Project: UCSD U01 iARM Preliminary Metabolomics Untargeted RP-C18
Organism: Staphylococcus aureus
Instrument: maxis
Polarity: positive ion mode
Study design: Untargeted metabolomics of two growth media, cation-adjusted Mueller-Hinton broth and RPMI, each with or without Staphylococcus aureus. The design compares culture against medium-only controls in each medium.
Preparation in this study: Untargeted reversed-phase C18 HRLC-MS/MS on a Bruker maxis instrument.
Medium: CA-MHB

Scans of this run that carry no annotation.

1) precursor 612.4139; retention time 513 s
80.9526  9
115.0771  6
118.0971  9
182.8945  14
186.1239  8
191.0348  6
226.9530  8
254.1479  8
259.0518  7
281.3043  7
282.2756  9
293.2422  6
299.3094  6
310.3111  12
371.2237  11
373.0877  7
373.2086  6
487.3320  7
547.5516  7
609.3392  7
610.3408  15
612.4136  100

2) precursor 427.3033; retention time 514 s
129.1002  9
139.0772  10
159.0828  11
165.0626  10
167.0427  9
172.0225  10
184.8900  27
202.0334  9
215.1787  10
247.0956  9
256.8138  10
305.2048  8
312.2955  9
339.8176  8
359.2910  9
365.0754  8
381.2529  10
384.7270  9
414.1136  8
425.2843  17
425.3376  9
427.3011  100

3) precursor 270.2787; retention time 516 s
106.0656  11
106.9786  9
107.0588  10
124.1015  13
148.0870  8
171.0826  8
175.1234  10
175.8687  9
186.1023  12
189.1137  12
191.1805  10
214.1273  8
225.1060  8
227.1328  10
227.2635  10
228.2486  10
230.1446  9
238.1566  8
241.1077  8
242.2480  8
268.2833  9
270.2793  100

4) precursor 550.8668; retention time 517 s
87.0469  87
130.0937  42
165.0652  36
200.8653  44
225.0494  49
240.9225  37
253.0400  41
255.1557  45
259.8299  36
266.0835  37
281.0655  37
291.1389  41
291.2373  41
299.0703  38
355.0670  71
357.1817  40
377.2539  37
417.2433  50
530.3425  100
530.8462  42
531.4010  48
539.3445  42

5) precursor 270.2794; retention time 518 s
85.1021  8
109.0426  5
118.8523  6
124.0883  7
134.0873  5
134.9612  5
148.0535  8
148.0873  5
162.1008  5
167.2100  6
173.1326  5
174.8553  6
187.0938  5
189.1196  6
195.0814  11
215.1090  6
217.8613  5
225.1420  5
226.2549  9
230.1390  9
263.9963  5
270.2782  100

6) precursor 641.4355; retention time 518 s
44.9678  3
117.0943  6
131.0319  3
133.0902  4
175.1296  4
215.1440  4
223.0174  3
233.1694  3
271.1499  3
291.2131  3
315.1902  3
355.7431  3
366.1629  3
387.2386  3
395.7541  3
447.2829  5
487.3268  5
519.0327  3
523.4578  3
561.3710  3
582.3571  3
641.4336  100

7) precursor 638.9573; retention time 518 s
117.0929  100
144.0464  28
146.0983  38
158.1541  32
169.0426  33
175.1325  87
181.0765  28
198.8645  35
233.1728  39
255.1538  28
271.1532  27
291.2280  47
313.1977  43
390.8105  29
429.2686  28
447.2913  37
464.8477  28
575.9323  30
617.8934  28
621.4164  36
623.9963  30
637.3391  32

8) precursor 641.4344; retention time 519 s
102.0690  4
109.1007  3
115.0749  3
117.0910  9
133.0879  3
153.0044  4
175.1342  5
215.1382  3
233.1725  6
273.1669  4
313.1255  3
313.1994  3
331.2161  5
385.7888  3
387.2426  3
389.2415  6
422.4200  3
429.2812  4
487.3186  4
563.3740  4
621.4169  4
641.4348  100

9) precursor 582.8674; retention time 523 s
87.0465  14
158.0368  7
164.9302  7
203.1312  8
223.0713  6
226.9565  6
281.2927  7
333.0365  6
335.9232  7
359.2050  7
381.2981  13
400.9003  7
451.7832  6
470.7298  7
475.2804  7
498.2629  8
530.3459  11
559.3583  25
559.8665  28
560.3489  7
574.3072  8
582.8677  100

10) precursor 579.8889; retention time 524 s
47.9592  30
87.0444  100
99.0848  33
117.0904  27
145.0966  33
201.0743  27
204.1359  29
213.1069  31
238.8940  33
240.8521  39
255.1554  26
282.2771  26
282.8085  29
359.2107  36
388.2530  28
430.2561  45
475.2835  44
533.3215  35
533.3700  30
536.3768  30
559.3617  55
573.3645  33

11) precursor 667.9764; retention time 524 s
87.0405  13
93.0724  14
117.0927  45
157.1008  12
175.1337  43
186.1320  12
233.1750  26
291.2175  16
313.1978  27
372.2443  15
389.2486  33
445.2663  12
492.4098  13
497.2869  15
505.3401  14
546.3610  12
548.4045  12
622.0264  100
622.1227  13
623.0363  22
632.8826  14
665.4629  14

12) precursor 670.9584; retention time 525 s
117.0923  18
185.9915  3
196.8655  3
215.1413  4
233.1732  3
255.1534  4
264.1743  3
291.2142  4
332.2643  3
372.2482  4
389.2547  4
407.2140  3
429.2862  6
498.2498  3
504.3206  3
546.3720  6
563.3744  3
564.3827  3
612.4047  4
615.4359  3
669.4240  7
670.9572  100

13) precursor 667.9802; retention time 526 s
87.0442  14
87.0850  16
117.0918  84
133.0858  17
175.1339  59
176.1401  23
186.1245  14
233.1762  61
283.2768  27
313.1977  33
331.2083  50
429.2855  14
447.3013  20
477.9823  15
488.3311  20
503.3286  21
540.0087  19
546.3843  17
603.4060  20
622.0302  100
623.0419  19
665.4632  26

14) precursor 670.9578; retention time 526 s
117.0909  7
123.9690  3
166.0888  3
175.1358  7
198.8789  3
207.7848  3
233.1787  4
242.8462  3
284.8193  3
389.2527  3
429.2757  3
487.3357  4
499.0046  3
505.3397  5
597.9029  3
604.4048  3
623.0379  3
647.6459  3
665.0092  3
665.1350  3
669.4388  6
670.9579  100

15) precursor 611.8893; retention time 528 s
87.0455  27
122.1495  6
145.0847  7
200.1154  6
310.3093  9
311.3096  6
342.1896  7
417.2470  5
473.2604  5
475.2853  9
559.3763  5
559.8632  5
560.3816  6
565.3856  8
574.9077  5
588.3851  11
588.8846  17
589.3851  7
609.3340  11
609.4141  10
610.3407  10
611.8889  100

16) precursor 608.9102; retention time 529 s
81.0725  20
87.0453  100
87.0811  18
88.0607  14
115.0747  17
197.0715  14
203.1232  20
309.3211  14
310.3021  19
328.3338  14
341.1937  17
355.0706  19
399.2321  15
407.2919  14
417.2384  35
418.3194  19
559.3743  14
565.8929  21
574.3539  14
588.3763  40
588.8840  49

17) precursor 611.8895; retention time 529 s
87.0459  27
101.1012  11
133.0878  16
184.8903  12
209.1131  9
282.2753  15
298.9617  9
306.1816  8
310.3061  10
355.0719  9
417.2400  14
471.2381  9
475.2945  11
515.3286  12
559.3461  11
588.3842  47
588.8881  22
591.3700  12
592.3809  10
609.3498  12
610.3477  22
611.8884  100

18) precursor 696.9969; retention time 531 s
86.1080  24
117.0920  91
124.0793  23
175.1327  100
184.1198  19
184.8893  27
186.1240  23
199.1111  25
208.9435  20
215.1410  19
231.1530  18
233.1731  43
305.9833  19
313.1962  42
331.2211  23
353.2986  18
429.2861  33
446.9111  21
505.3343  21
523.4719  34
559.5116  19
693.4485  18

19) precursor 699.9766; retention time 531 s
87.0463  4
117.0915  13
152.1055  3
159.1405  4
175.1324  5
177.1310  3
186.1213  6
199.1027  3
210.1261  4
233.1758  8
275.0557  3
371.2422  4
389.2432  4
485.1220  3
561.3632  4
603.4077  4
654.3951  4
662.4392  4
676.9513  4
698.1605  3
698.4586  5
699.9753  100

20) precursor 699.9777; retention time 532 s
89.0641  3
115.0771  4
117.0938  7
118.0949  3
120.0755  4
175.1339  7
186.1233  3
195.1479  3
197.1256  3
223.0706  4
233.1750  6
311.2897  6
313.1952  5
389.3161  3
487.3258  5
545.3613  4
563.3698  3
621.4108  3
660.9461  3
679.4644  4
698.4630  13
699.9752  100

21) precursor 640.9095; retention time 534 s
87.0449  15
138.8406  4
145.0857  6
175.1356  5
233.1703  6
255.1610  7
299.1027  4
341.1943  9
360.2111  5
417.2480  8
475.2810  6
487.3328  5
566.8701  4
588.3806  4
588.8734  4
589.3633  4
589.4167  4
591.3773  5
617.4050  18
617.9047  11
618.4009  7
640.9084  100

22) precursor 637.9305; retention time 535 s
87.0480  100
117.0902  55
175.1322  68
203.1248  69
233.1786  63
261.1667  95
310.3213  62
311.2933  46
319.2066  51
341.1930  71
371.2350  50
399.2346  67
408.7549  44
417.2434  93
429.2837  45
475.2884  84
476.2898  55
545.3746  58
591.3660  92
592.3679  56
617.4114  68
617.9109  96

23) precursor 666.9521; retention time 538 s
87.0467  100
117.0924  17
145.0879  37
203.1251  64
229.1385  27
233.1790  27
261.1672  37
341.1942  53
359.2019  15
364.7263  16
371.2414  15
399.2409  20
417.2462  30
475.2913  32
487.3271  16
496.2773  18
515.3169  24
533.3221  16
617.4055  18
617.8932  26
622.0262  57
646.4238  72

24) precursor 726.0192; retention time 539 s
116.0853  14
117.0924  100
175.1350  60
177.1338  12
186.1229  43
191.0926  13
233.1756  51
255.1623  17
291.2152  17
313.1947  29
371.2422  20
372.2398  18
389.2529  25
447.2907  13
538.4922  14
545.3536  16
563.3684  14
621.4439  13
679.4693  12
685.4315  15
704.4729  13
721.4849  13

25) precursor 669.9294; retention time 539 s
87.0453  13
88.0535  3
115.0780  4
198.1167  3
203.1339  6
261.1782  3
319.2142  3
341.1935  7
342.7668  4
399.2349  5
417.2426  6
475.2875  3
476.2907  4
591.3784  3
622.0333  11
646.4307  14
646.9293  9
647.0652  3
647.4323  5
647.9246  4
649.4083  5
669.9306  100

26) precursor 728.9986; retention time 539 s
117.0931  10
119.0929  3
129.1048  3
144.8371  3
175.1319  5
186.1264  6
194.9999  4
233.1717  4
244.1640  3
255.1568  4
291.2170  5
292.2238  3
371.2437  4
389.2536  4
429.2774  4
447.2894  6
476.1706  3
621.4203  3
669.9359  3
670.9343  3
727.4847  8
728.9971  100

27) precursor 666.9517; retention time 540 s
87.0461  100
117.0925  8
145.0882  9
184.8894  7
203.1303  20
233.1702  8
255.1676  7
261.1737  13
341.1913  14
359.2060  7
399.2326  10
417.2472  19
418.2534  8
475.2848  8
533.3320  9
574.3572  7
617.8942  7
622.0338  28
646.4233  26
646.9225  16
647.4244  10
649.4119  9

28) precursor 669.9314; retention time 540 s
87.0457  13
178.1193  3
203.1334  4
255.1563  4
261.1705  5
417.2417  5
475.2810  4
476.2936  4
545.3624  4
588.8849  3
589.3729  3
592.3810  3
622.0305  8
623.0361  3
635.5347  3
646.4249  11
646.9327  12
647.4288  7
648.9351  3
649.4141  3
668.3108  3
669.9301  100

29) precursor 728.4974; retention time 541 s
87.0446  3
99.0826  4
115.0806  12
117.0923  12
118.0928  3
175.1344  6
186.1223  6
208.8947  3
233.1724  5
273.1765  4
293.2152  3
313.1998  4
331.2066  7
339.1549  5
371.2375  4
389.2557  4
466.2929  4
505.3291  6
538.4985  4
562.3592  4
563.3768  4
728.4974  100

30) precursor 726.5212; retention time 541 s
108.0856  44
115.0762  38
117.0918  45
133.0878  29
156.0908  49
175.0025  31
175.1309  100
184.1414  32
185.0877  35
186.1262  54
204.1525  30
215.1408  30
233.1734  51
291.2123  31
331.2061  38
389.2454  38
505.3324  36
537.4731  46
538.4813  30
562.0198  30
621.4195  57
679.4553  47

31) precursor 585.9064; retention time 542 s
80.9508  35
99.0845  49
107.9699  39
115.0787  39
117.0921  86
137.0591  42
157.1245  61
158.9725  35
176.0691  38
200.8935  47
210.1521  35
217.1164  36
275.1448  39
282.2799  43
349.9475  38
359.2002  38
413.9909  45
455.9852  52
478.3070  42
558.0185  67
559.8821  37
583.3586  100

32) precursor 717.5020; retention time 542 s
115.0777  25
117.0891  21
169.0528  12
195.0036  100
203.1001  12
214.1361  11
225.0941  16
235.1597  12
273.9195  13
309.7993  11
313.2025  13
389.2446  12
446.7178  13
447.2852  12
525.4697  23
545.4472  15
612.9269  12
621.4395  15
673.2270  12
673.9393  12
713.9735  13
714.4787  19

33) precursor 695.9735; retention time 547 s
87.0460  100
89.0566  18
115.0772  30
117.0898  25
132.0419  24
145.0866  39
200.1259  33
203.1289  66
204.1317  24
319.2102  22
325.3394  22
341.1915  19
385.2497  21
523.4699  43
524.4698  18
591.3783  20
641.4419  20
646.9365  19
649.4159  22
675.9462  37
686.2312  19
693.0072  22

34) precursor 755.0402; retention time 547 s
87.0459  16
117.0919  100
157.1021  24
175.1330  72
186.1232  22
233.1758  99
244.1595  19
255.1529  19
273.1785  15
285.8113  16
313.1971  20
331.2109  15
332.2094  19
389.2458  49
417.2485  20
447.2938  15
487.3257  15
505.3380  24
563.3670  20
661.4573  24
677.4445  17
679.4589  24

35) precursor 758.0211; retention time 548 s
117.0921  21
117.1208  3
118.0983  3
140.0635  3
175.1323  12
186.1224  8
217.1288  3
233.1762  7
255.1594  5
273.1871  3
331.2073  8
389.2497  6
390.2574  5
447.2964  7
487.3240  3
505.3314  4
506.3371  4
563.3687  3
603.4088  8
621.4221  4
756.5081  25
758.0240  100

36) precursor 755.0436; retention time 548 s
46.9092  19
79.0681  24
98.0664  17
115.0744  24
117.0928  100
157.1028  35
175.1331  73
186.1246  25
215.1389  20
233.1750  38
258.9758  18
263.1932  20
291.2204  24
331.2119  28
371.2426  27
501.2987  19
505.3264  31
505.3661  21
563.3835  30
603.4260  19
680.4662  28
737.4902  21

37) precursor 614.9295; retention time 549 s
87.0461  35
99.0834  35
135.0838  32
157.1268  100
183.9369  28
201.8758  29
206.1375  26
259.0205  26
291.1262  26
295.1791  28
361.0841  28
371.2347  37
430.8050  30
455.2169  27
594.2338  29
594.4020  42
594.9146  54
611.1729  32
611.8846  56
612.3986  39
612.8874  27
612.9089  39

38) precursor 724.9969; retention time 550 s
87.0470  100
88.0501  17
117.0926  36
118.0957  21
145.0893  33
157.1267  28
175.1357  50
200.1231  26
203.1288  67
233.1777  21
261.1696  27
273.1880  16
341.1935  18
342.2061  25
487.3189  17
515.3099  21
557.0435  18
651.9404  18
661.4462  23
685.4371  25
704.4694  40
704.9741  18

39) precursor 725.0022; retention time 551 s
87.0464  100
107.9691  15
117.0938  33
145.0889  14
175.1328  20
200.1246  24
203.1295  54
204.1363  13
229.1441  26
233.1785  23
261.1725  21
320.2214  13
342.7780  14
399.2357  16
417.2464  40
418.2540  11
473.2803  12
475.2903  22
560.3025  11
591.3731  20
704.4808  60
704.9758  33

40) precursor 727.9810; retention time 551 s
87.0465  20
195.0038  4
203.1339  8
261.1727  3
262.1805  4
319.2241  5
341.1962  3
359.2047  4
359.2299  3
377.2582  4
417.2442  9
533.3259  6
589.3752  4
592.3774  4
649.4240  4
704.4753  14
704.9788  10
705.4822  4
708.4468  4
721.4630  3
725.8208  5
727.9813  100

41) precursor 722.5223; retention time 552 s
87.0476  100
88.0501  29
115.0751  12
117.0927  43
145.0897  18
175.1331  30
195.0020  12
203.1298  45
229.1435  15
233.1774  25
255.1613  16
261.1707  26
262.1773  13
341.1989  15
359.2041  12
371.2359  13
399.2353  10
429.2728  15
457.2894  16
475.2909  13
591.3749  11
707.4669  11

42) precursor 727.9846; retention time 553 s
87.0467  14
119.0928  3
145.0861  4
157.1035  4
169.0661  3
175.1388  4
200.1229  3
203.1333  5
206.1434  3
227.1037  4
236.0303  4
261.1710  5
319.2180  5
341.1960  6
397.0232  4
417.2527  5
591.3834  4
700.0017  4
704.4820  6
704.9858  9
705.4828  6
727.9844  100

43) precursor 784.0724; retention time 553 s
99.0843  17
117.0936  100
157.1058  16
165.1038  16
173.1223  14
175.1368  85
186.1257  22
207.2094  14
215.1483  26
233.1786  63
291.2211  26
313.1999  14
371.2489  16
394.7567  14
429.2902  14
447.3009  17
487.3296  27
505.3453  18
545.3702  15
603.4289  17
737.5135  24
777.4055  14

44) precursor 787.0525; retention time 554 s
87.0499  3
117.0945  9
118.0959  5
175.1367  13
186.1268  5
215.1513  4
222.0543  3
233.1800  8
284.8223  4
291.2210  4
302.2065  4
354.3256  4
371.2379  4
390.2552  5
429.2839  4
451.0004  4
487.3298  4
661.4518  5
680.4768  4
785.5296  13
785.5503  9
787.0540  100

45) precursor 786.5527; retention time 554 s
81.9263  3
87.0473  3
115.0757  3
117.0946  17
166.1272  3
175.1355  12
176.1419  4
186.1252  7
188.0878  2
195.0049  4
197.1224  3
215.1470  3
233.1785  5
255.1632  4
313.2054  4
389.2537  5
390.2530  3
429.2845  2
447.2971  4
550.1741  3
779.6910  3
786.5512  100

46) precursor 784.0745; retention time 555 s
115.0768  29
117.0939  100
143.0770  16
175.1377  47
176.1379  34
186.1282  36
215.1455  30
233.1814  86
244.1670  27
250.2096  16
255.1634  36
287.0105  15
291.2212  26
313.2056  25
321.2487  15
331.2166  17
359.0223  15
505.3438  19
561.3650  19
593.5604  19
679.4653  17
778.7365  15

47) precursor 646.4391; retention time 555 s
99.0804  11
117.0958  11
157.1239  16
206.1446  10
215.1665  13
218.9313  10
255.1563  13
273.1780  11
341.2066  14
354.2396  13
417.2411  13
511.8428  11
543.3735  17
545.3793  13
565.4042  11
617.4048  10
623.1033  12
623.4298  18
623.9263  15
624.4418  14
624.9506  17
646.4395  100

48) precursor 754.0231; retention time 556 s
87.0471  100
117.0917  38
118.0987  9
175.1371  15
176.9828  10
178.7803  11
184.8919  10
200.1249  28
203.1301  37
204.1345  20
231.1633  9
234.1824  10
341.1834  11
417.2459  12
475.2884  11
546.3705  14
591.3687  10
600.0455  9
707.4658  11
733.4911  19
733.6666  21
734.0068  12

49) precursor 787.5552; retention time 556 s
115.0775  10
117.0936  18
134.0200  8
175.1351  15
176.1525  8
186.1225  16
198.8559  8
201.1105  7
233.1759  8
247.1085  8
266.8271  8
284.8168  8
331.2165  8
383.6881  10
447.3966  8
679.4575  9
747.5049  8
768.8961  9
785.5392  18
785.8287  7
786.0467  22
787.5504  100

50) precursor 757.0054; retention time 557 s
87.0475  21
88.0540  4
101.0666  4
154.0853  3
157.1044  3
184.8946  4
200.1228  6
203.1303  7
221.1451  3
229.1417  7
233.1818  6
319.2137  5
359.2073  5
399.2436  4
417.2503  6
704.4804  4
733.5070  6
733.9959  11
734.5076  5
734.5931  4
750.0017  4
757.0021  100

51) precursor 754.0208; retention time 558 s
87.0468  100
115.0750  12
117.0911  22
145.0905  20
175.1340  25
200.1255  28
203.1287  54
204.1322  12
233.1752  20
261.1698  22
262.1729  11
291.2143  10
319.2132  17
417.2487  15
457.2776  20
475.2896  16
533.3345  11
704.9789  11
707.4567  12
733.4933  31
733.9954  16
734.4946  11

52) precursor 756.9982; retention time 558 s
87.0460  20
88.0546  3
99.0802  4
117.0944  5
145.0854  6
175.1362  4
200.1241  6
203.1295  10
233.1747  3
255.1555  3
261.1681  5
359.2031  4
371.2439  4
417.2468  5
447.2970  4
475.2870  4
476.2949  3
533.3406  8
575.3732  4
733.4904  9
733.9924  7
756.9985  100

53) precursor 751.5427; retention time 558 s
87.0461  100
108.0864  15
117.0942  83
145.0889  21
157.1251  30
175.1352  31
184.8990  16
186.1308  16
200.1269  27
203.1272  37
233.1786  27
291.2171  18
341.1949  16
342.7853  23
359.2083  14
399.2330  21
417.2467  23
457.2836  18
591.3751  18
649.4141  20
709.0016  14
749.4709  15

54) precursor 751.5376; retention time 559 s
87.0456  100
108.0940  12
116.8863  12
117.0945  17
145.0864  14
162.0503  11
177.1207  13
200.1263  11
203.1296  25
215.1645  20
265.1573  11
285.8149  11
291.2174  15
300.8348  11
319.2074  12
417.2423  13
458.1603  11
475.2838  20
533.3419  20
591.3778  14
707.4641  15
749.4641  15

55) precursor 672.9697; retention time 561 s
99.0799  60
115.0779  100
117.0969  80
131.0728  41
157.1221  94
162.0552  40
178.0584  50
233.1734  39
284.8136  53
330.7256  38
331.2391  45
344.7719  51
429.2838  40
507.9244  39
527.3490  40
631.4120  43
652.4394  48
653.9474  48
669.4365  66
669.9237  87
670.4338  58
670.9537  40

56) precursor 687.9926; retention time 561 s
102.0689  38
110.0829  50
115.0751  28
117.0902  53
157.1228  100
161.0875  29
177.1267  40
180.8759  35
190.9007  92
197.1274  34
206.1403  33
221.1332  31
223.8791  35
275.9864  28
291.2307  28
302.0043  32
371.2378  29
392.2501  34
496.3560  34
549.1347  29
622.9786  32
686.3614  31

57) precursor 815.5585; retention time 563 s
69.0259  4
101.1032  5
117.0904  17
175.1321  10
186.1244  14
197.1134  4
204.0758  4
215.1474  9
233.1751  7
244.1660  7
272.1262  4
291.2147  4
331.2184  7
389.2487  8
433.8129  4
447.3102  5
503.3559  4
545.3608  5
563.3748  4
564.3787  4
785.5292  8
815.5577  100

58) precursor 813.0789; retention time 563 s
68.9615  21
99.0797  21
117.0917  100
118.0950  21
157.1024  35
175.1335  99
184.0875  21
215.1439  55
233.1741  83
234.1761  41
244.1656  23
291.2192  29
310.2579  21
389.2485  62
390.2538  22
487.3240  23
506.3321  23
545.3731  38
563.3904  21
627.4121  29
661.4410  26
719.4989  23

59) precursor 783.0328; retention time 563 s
87.0453  100
89.0529  17
101.0972  17
117.0959  32
145.0893  27
175.1332  22
200.1230  17
203.1268  44
204.1270  19
233.1721  23
255.1619  20
263.1700  18
284.8063  19
291.2147  37
359.2016  22
399.2348  23
452.7549  16
515.3175  25
545.3694  18
708.4918  18
762.5047  27
763.0067  24

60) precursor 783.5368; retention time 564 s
87.0455  100
115.0781  12
117.0918  22
124.0860  11
145.0863  16
157.1239  14
175.1320  19
195.0022  13
200.1222  38
203.1279  22
204.1297  12
229.1395  14
233.1752  20
261.1705  25
319.2043  11
341.1941  11
399.2340  13
417.2386  18
534.3340  11
591.3719  15
707.4514  11
762.5077  14

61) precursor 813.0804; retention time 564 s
87.0467  22
115.0747  25
117.0923  100
117.1141  24
157.1007  48
166.1243  22
175.1353  70
176.1354  24
186.1227  34
215.1468  24
233.1754  48
291.2234  26
331.2033  24
371.2363  25
376.6983  22
389.2515  29
447.2883  25
504.3376  21
505.3341  24
561.3557  27
563.3608  43
786.5814  24

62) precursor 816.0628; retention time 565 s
97.0668  7
117.0931  11
157.1021  13
157.1310  7
175.1309  14
175.1528  7
186.1286  13
215.1456  7
233.1770  10
273.2226  7
284.8241  7
371.2408  18
389.2498  10
432.9729  6
447.2967  8
563.3841  7
582.3618  7
728.4431  7
785.5106  13
813.8653  7
814.5432  8
816.0613  100

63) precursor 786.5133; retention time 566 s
87.0457  42
117.0927  18
200.1224  45
203.1322  25
229.1326  15
261.1683  15
277.1634  17
284.8215  15
285.8147  16
319.2094  20
322.2310  17
341.1941  14
351.2280  14
475.2907  26
533.3356  22
591.3730  14
704.9562  15
707.4472  14
762.5134  25
763.0128  19
771.6887  15
786.5167  100
